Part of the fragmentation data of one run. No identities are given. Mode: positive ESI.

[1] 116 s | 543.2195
strong (>30%): 487.1611
medium (5-30%): 543.2274 280.9978
weak (<5%): 543.2144

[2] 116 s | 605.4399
strong (>30%): 605.4392 217.0168 411.0489
medium (5-30%): 545.1072 325.2039 575.2559
weak (<5%): 184.0819

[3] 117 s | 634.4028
strong (>30%): 634.4094
medium (5-30%): 184.0740
weak (<5%): 191.0850 560.2537 217.0213

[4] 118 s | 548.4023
strong (>30%): 184.0736 489.2383 530.3612 104.1084
medium (5-30%): 492.2808 327.2912 125.0010 86.0987
weak (<5%): 258.1085 166.0622 546.6112 162.9456 433.1995

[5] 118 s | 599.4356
strong (>30%): 319.1935 599.4431
medium (5-30%): 492.3483 184.0708 510.3610 337.2089 104.1075
weak (<5%): 470.2238 179.1071 219.1732 526.2818

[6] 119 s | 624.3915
strong (>30%): 624.3943
medium (5-30%): 184.0738 496.7526 540.3135
weak (<5%): 510.3620 527.0983 183.0413 104.1101

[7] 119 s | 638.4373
strong (>30%): 638.4432 184.0728
medium (5-30%): 582.1990
weak (<5%): 620.2895 510.3518 492.2694 104.1071

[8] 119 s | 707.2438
strong (>30%): 457.1514 707.2468 513.2147 427.0133
medium (5-30%): 217.0211
weak (<5%): 324.9091 513.3647 232.9857

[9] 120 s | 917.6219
strong (>30%): 917.6262
medium (5-30%): 532.3359 104.1126 887.4471
weak (<5%): 879.4747

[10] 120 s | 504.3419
strong (>30%): 504.3385 445.2711
weak (<5%): 445.2490 195.0346

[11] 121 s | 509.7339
strong (>30%): 184.0742 492.3418
medium (5-30%): 449.3152
weak (<5%): 125.0001

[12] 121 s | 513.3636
strong (>30%): 513.3654 457.1526
medium (5-30%): 186.0775 184.0723 232.9823 495.3433 185.0789
weak (<5%): 319.1958 187.0826 104.1078 457.1834 86.0973 250.9905

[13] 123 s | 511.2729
strong (>30%): 184.0731 493.3503
medium (5-30%): 185.0772 104.1079 455.1348 125.0001 105.1116 492.3439 509.7383
weak (<5%): 328.2941 86.0976 390.9743 166.0619

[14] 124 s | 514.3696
strong (>30%): 514.3721
medium (5-30%): 458.1541 184.0696 496.3525
weak (<5%): 104.1080 186.0759 125.0000 187.0811 185.0730 455.3185 184.0841 320.1871 134.9767 283.2714 133.0994

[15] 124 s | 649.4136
strong (>30%): 532.3371 184.0744 473.2621
medium (5-30%): 337.1730 589.1579 631.1667 301.1223 299.1406 589.2203 319.1985 195.0386 445.1600 315.1313
weak (<5%): 140.0723

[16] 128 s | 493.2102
strong (>30%): 433.1544 377.0941
medium (5-30%): 321.0287 335.1788 279.1133 271.2084 223.0530
weak (<5%): 215.1469

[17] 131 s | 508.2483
strong (>30%): 491.2253 379.0984 378.0975 435.1593 323.0315 322.0373
medium (5-30%): 508.2557 434.1700 321.0320 147.0215
weak (<5%): 149.0215 184.0742 165.0285 104.1060 104.1118 195.0367 148.0211 176.0157

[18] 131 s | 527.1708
strong (>30%): 527.1735
medium (5-30%): 413.0265 185.0789 184.0766
weak (<5%): 471.1197

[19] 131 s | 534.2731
strong (>30%): 433.1550 534.2769
medium (5-30%): 377.0928 321.0305
weak (<5%): 244.9975 489.2092

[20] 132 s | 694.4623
strong (>30%): 694.4661
medium (5-30%): 184.0725 579.5361 634.4300 653.3872
weak (<5%): 500.1963 593.4091 579.5095 653.2827 634.4657 574.4150 653.4034 407.2622 692.2763 659.3846 653.4828 677.4825 296.2045 590.2468 634.4509

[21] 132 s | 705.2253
strong (>30%): 705.2297 511.1996 217.0187
medium (5-30%): 455.1370 448.9979

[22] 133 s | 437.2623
strong (>30%): 295.1949 377.2031
medium (5-30%): 355.2172 313.2038 336.2277 355.2468 377.0784 243.0869
weak (<5%): 201.0574 437.2565

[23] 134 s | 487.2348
strong (>30%): 427.0128
medium (5-30%): 324.9076 232.9830 487.2366 445.0275 235.1100 281.0721 146.8736 148.8874 217.0997
weak (<5%): 250.9946

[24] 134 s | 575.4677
strong (>30%): 575.4642 557.4461
medium (5-30%): 411.1759 474.2484 534.3719 539.4467 319.1105 515.1990 515.2586 515.3398 492.2615
weak (<5%): 453.1807 557.3483 473.2490 319.2008 557.3886 515.2970 521.4384 455.1895 461.3617 335.1869 474.1567

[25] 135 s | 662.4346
strong (>30%): 662.4421
medium (5-30%): 184.0726 602.1681
weak (<5%): 561.1413 546.3562 660.3077 602.3657 590.4352 496.3378 479.3387 184.0939 124.9993 104.1083 602.2705 226.0429 602.2922 185.1018

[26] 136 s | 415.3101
strong (>30%): 295.1948
medium (5-30%): 355.2196 313.2067
weak (<5%): 303.0836 355.2506

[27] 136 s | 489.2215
strong (>30%): 489.2242 232.9851
medium (5-30%): 294.9978 377.0926 148.8867
weak (<5%): 250.9949 429.1477 148.9051 321.0316

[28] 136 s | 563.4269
strong (>30%): 563.4304
medium (5-30%): 339.2484 504.2565 503.2102 503.2696 59.0644
weak (<5%): 283.1902 124.9950 301.2203 184.0757 86.1018 247.1758

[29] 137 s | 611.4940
strong (>30%): 295.1952 551.4351
medium (5-30%): 491.2292 313.2089 417.2243 281.1683 295.2332 490.2368 594.4830 593.4311 491.1357 453.1965 431.1111 593.4819 295.2189 467.3700
weak (<5%): 611.4902 356.0818 355.0737

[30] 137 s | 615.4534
strong (>30%): 615.4617 574.4232
medium (5-30%): 495.2206 555.2701 573.4152 337.2444
weak (<5%): 542.2319 557.4302

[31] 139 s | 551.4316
strong (>30%): 295.1968 551.4370 491.2325
medium (5-30%): 490.2309 184.0733 59.0775 506.3575 185.0764 533.2985 233.9869 491.2147 313.2109 234.9841 510.1960
weak (<5%): 232.9871

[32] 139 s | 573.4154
strong (>30%): 573.4161 453.1906 195.0354
medium (5-30%): 471.2129 513.1060 513.3192
weak (<5%): 116.9685 513.2066 514.3049 469.3408 134.9751 513.2216 513.1843

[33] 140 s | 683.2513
strong (>30%): 427.0142 683.2512
medium (5-30%): 324.9054 445.0291 488.9432 554.8340 489.3680 195.0340
weak (<5%): 232.9861 554.3324

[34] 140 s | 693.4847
strong (>30%): 633.4354 635.4877 635.4701 573.4142
medium (5-30%): 649.4453 184.0758 589.2258 573.3957 652.4012 579.4277

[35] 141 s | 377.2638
strong (>30%): 295.1958 256.9655
medium (5-30%): 313.2047 336.2174
weak (<5%): 274.9776

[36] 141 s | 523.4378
strong (>30%): 184.0733 505.4319 506.3672 523.4322 506.3493
medium (5-30%): 195.0435 505.3392 104.1090 185.0769 463.1684 449.8233
weak (<5%): 394.1255

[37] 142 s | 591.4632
strong (>30%): 591.4612
medium (5-30%): 339.2498 573.4655 537.4340 490.2300
weak (<5%): 419.3451 411.3260 403.3602 555.4465 292.2230 317.2775 59.0654 195.0395 574.5115

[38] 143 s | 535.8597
strong (>30%): 535.8611
medium (5-30%): 506.3621 491.3221 104.1086 524.3696 507.3635 526.8461 432.2459 86.1015 534.1661
weak (<5%): 300.9802 526.8898 360.0520 341.3083 181.0239 487.2802 105.1109 184.0762

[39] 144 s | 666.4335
strong (>30%): 666.4360 184.0742
medium (5-30%): 546.3542 562.3218
weak (<5%): 621.3057 608.3748 607.3349 487.2849 606.3038

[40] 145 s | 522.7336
strong (>30%): 184.0738 504.4185
medium (5-30%): 469.4100 506.3548 131.0878

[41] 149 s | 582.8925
strong (>30%): 441.7659 524.3717 300.2914
medium (5-30%): 219.1745 582.8944 184.0737 390.2174 413.7491
weak (<5%): 321.2088 525.3727 506.3659 323.2345

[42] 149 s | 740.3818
strong (>30%): 546.3553
medium (5-30%): 487.2838 740.3888
weak (<5%): 546.4044

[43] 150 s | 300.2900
strong (>30%): 300.2929 259.0679
medium (5-30%): 229.1980 283.1803
weak (<5%): 130.9364

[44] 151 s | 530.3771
strong (>30%): 530.3851 471.3097
medium (5-30%): 445.3409 489.3401 321.2124 489.1919 104.1032 489.3214
weak (<5%): 265.9685 427.2711

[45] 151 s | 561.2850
strong (>30%): 561.2847
medium (5-30%): 520.2809 59.0636 459.2119 501.2506 59.0747

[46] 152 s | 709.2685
strong (>30%): 709.2741 427.0138
medium (5-30%): 324.9083 232.9833 445.0262
weak (<5%): 342.9234 701.4368 324.9352 570.2137 515.0955

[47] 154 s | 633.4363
strong (>30%): 299.1413 573.1593
medium (5-30%): 429.1714 429.1581 327.1306 571.1957 335.1844 616.1804 515.2426 523.2213 333.1435
weak (<5%): 195.0342

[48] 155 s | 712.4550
strong (>30%): 581.2443 637.3085 712.4524 525.1804
medium (5-30%): 337.0254 653.3813 469.1196 529.3874 393.0874 638.3120 694.2780
weak (<5%): 525.2167 582.2629 239.0448

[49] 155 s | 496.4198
strong (>30%): 184.0752
medium (5-30%): 479.3878 478.3320 313.2574

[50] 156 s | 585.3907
strong (>30%): 585.3926 220.1792 219.1748 221.1819
medium (5-30%): 437.2372 525.1929 195.0332 567.3227 567.3596
weak (<5%): 203.1443 550.3945

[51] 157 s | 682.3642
strong (>30%): 682.3638
medium (5-30%): 637.3067 581.2391
weak (<5%): 525.1804 680.1943 337.0227 581.2878

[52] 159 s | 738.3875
strong (>30%): 738.3904 637.3063 581.2471
medium (5-30%): 659.2872 102.0927 525.1814 720.3095 657.2752
weak (<5%): 102.1285 337.0243 393.0826

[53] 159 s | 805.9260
strong (>30%): 637.3127 797.4175 805.9178 581.2425
medium (5-30%): 525.1892 659.2887 665.2928 656.2775 769.3782 660.3021 337.0347 581.2798
weak (<5%): 794.8877 321.2117

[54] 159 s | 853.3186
strong (>30%): 853.3184 659.2888 217.0183
weak (<5%): 793.2302

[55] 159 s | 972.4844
strong (>30%): 637.3071
medium (5-30%): 654.3331 972.4844 581.2447

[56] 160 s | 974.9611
strong (>30%): 637.3057 974.9550 659.2881
medium (5-30%): 581.2451 654.3334 638.3066
weak (<5%): 639.3143

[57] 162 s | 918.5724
strong (>30%): 637.3057 918.5795
medium (5-30%): 581.2428
weak (<5%): 525.1815 282.2796

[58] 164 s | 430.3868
strong (>30%): 430.3884 311.2960
medium (5-30%): 310.2180
weak (<5%): 195.0342

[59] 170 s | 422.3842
strong (>30%): 319.2864 422.3840
medium (5-30%): 151.0954 405.3571 133.0879 71.0886 319.3253 89.0618
weak (<5%): 89.0689 321.2071 151.1132

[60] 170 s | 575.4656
strong (>30%): 575.4621
medium (5-30%): 377.0927 515.2744 433.1516 389.3481
weak (<5%): 557.4534

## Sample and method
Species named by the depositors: Homo sapiens/Rattus norvegicus
Study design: Plasma from obese breast cancer survivors in a clinical weight loss study (low carbohydrate or low fat diet) was profiled by LC-MS, alongside rat plasma and mammary fat pad tissue from a parallel weight loss model.
Method: QTOF positive mode
Title: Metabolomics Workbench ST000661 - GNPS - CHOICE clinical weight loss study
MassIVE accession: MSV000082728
